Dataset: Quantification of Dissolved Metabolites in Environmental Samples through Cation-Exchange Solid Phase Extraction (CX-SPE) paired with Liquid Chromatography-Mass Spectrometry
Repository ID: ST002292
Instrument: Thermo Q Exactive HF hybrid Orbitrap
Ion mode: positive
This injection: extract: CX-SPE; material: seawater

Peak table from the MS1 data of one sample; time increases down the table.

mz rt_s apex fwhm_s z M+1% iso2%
387.060 174 1.2e5 10 - - -
861.120 174 1.0e5 7 - - -
399.972 174 9.7e4 13 - - -
398.994 174 9.6e4 9 - - -
372.961 174 9.2e4 15 - - -
335.032 174 9.1e4 7 - - -
229.122 174 8.8e4 9 - - -
273.123 174 7.8e4 12 - - -
104.037 174 7.6e4 445 - - -
502.921 174 7.2e4 7 - - -
416.021 174 7.0e4 14 - - -
230.048 174 6.8e4 11 - - -
189.020 174 6.3e4 14 - - -
302.244 174 5.4e4 400 - - -
177.031 174 5.1e4 6 - - -
254.938 174 5.1e4 6 - - -
680.995 174 5.0e4 14 - - -
151.012 174 5.0e4 14 - - -
357.968 174 4.9e4 18 - - -
703.121 174 4.6e4 7 - - -
400.992 174 4.2e4 9 - - -
418.019 174 4.0e4 14 - - -
267.968 174 3.9e4 6 - - -
817.944 174 3.9e4 8 - - -
191.018 174 3.7e4 13 - - -
863.117 174 3.7e4 5 - - -
512.963 174 3.4e4 8 - - -
158.097 174 3.2e4 55 - - -
126.055 174 3.1e4 25 - - -
131.090 174 3.1e4 30 - - -
269.966 174 2.9e4 8 - - -
279.159 174 2.6e4 41 - - -
359.966 174 2.6e4 8 - - -
517.949 174 2.6e4 6 - - -
708.015 174 2.4e4 5 - - -
149.060 174 2.3e4 5 - - -
206.081 174 2.1e4 24 - - -
403.234 174 2.1e4 34 - - -
545.060 175 1.3e5 9 - - -
71.061 175 1.1e5 18 - - -
317.007 175 1.0e5 6 - - -
149.014 175 9.8e4 16 - - -
237.911 175 6.8e4 7 - - -
179.035 175 6.5e4 28 - - -
703.060 175 6.0e4 6 - - -
664.049 175 5.7e4 6 - - -
343.944 175 5.7e4 14 - - -
259.084 175 5.1e4 13 - - -
103.956 175 4.9e4 12 - - -
354.963 175 4.1e4 8 - - -
444.867 175 3.3e4 6 - - -
324.846 175 3.2e4 5 - - -
163.963 175 3.0e4 9 - - -
93.034 175 2.8e4 198 - - -
519.947 175 2.8e4 4 - - -
866.076 175 2.8e4 10 - - -
399.347 175 2.7e4 45 - - -
550.016 175 2.7e4 12 - - -
140.143 175 2.3e4 14 - - -
540.535 175 2.3e4 28 - - -
217.107 175 2.3e4 36 - - -
445.030 175 2.2e4 5 - - -
281.150 175 2.1e4 29 - - -
224.092 175 2.0e4 9 - - -
348.049 176 1.4e5 8 - - -
229.060 176 1.1e5 10 - - -
506.049 176 9.7e4 7 - - -
501.944 176 9.5e4 12 - - -
822.049 176 5.4e4 7 - - -
464.993 176 5.1e4 21 - - -
196.963 176 4.5e4 11 - - -
533.050 176 4.5e4 14 - - -
861.061 176 3.9e4 5 - - -
442.869 176 3.2e4 5 - - -
105.954 176 2.5e4 6 - - -
511.004 176 2.5e4 5 - - -
179.064 176 2.4e4 68 - - -
669.004 176 2.4e4 5 - - -
260.083 177 1.3e5 14 - - -
173.023 177 4.5e4 12 - - -
318.300 177 2.3e4 48 - - -
198.112 179 2.8e4 126 - - -
353.005 179 2.5e4 7 - - -
232.096 181 1.3e5 16 - - -
207.926 181 2.6e4 6 - - -
366.211 181 2.5e4 17 - - -
358.234 181 2.4e4 27 - - -
225.123 181 2.2e4 8 - - -
224.100 181 2.1e4 17 - - -
397.032 182 8.8e4 8 - - -
429.279 182 7.7e4 32 - - -
284.197 182 5.8e4 33 - - -
355.102 182 2.7e4 23 - - -
381.239 182 2.6e4 14 - - -
152.107 182 1.9e4 11 - - -
184.097 182 1.7e4 7 - - -
341.104 183 9.4e4 80 - - -
586.139 183 4.2e4 11 - - -
199.960 183 4.2e4 29 - - -
394.234 183 3.7e4 112 - - -
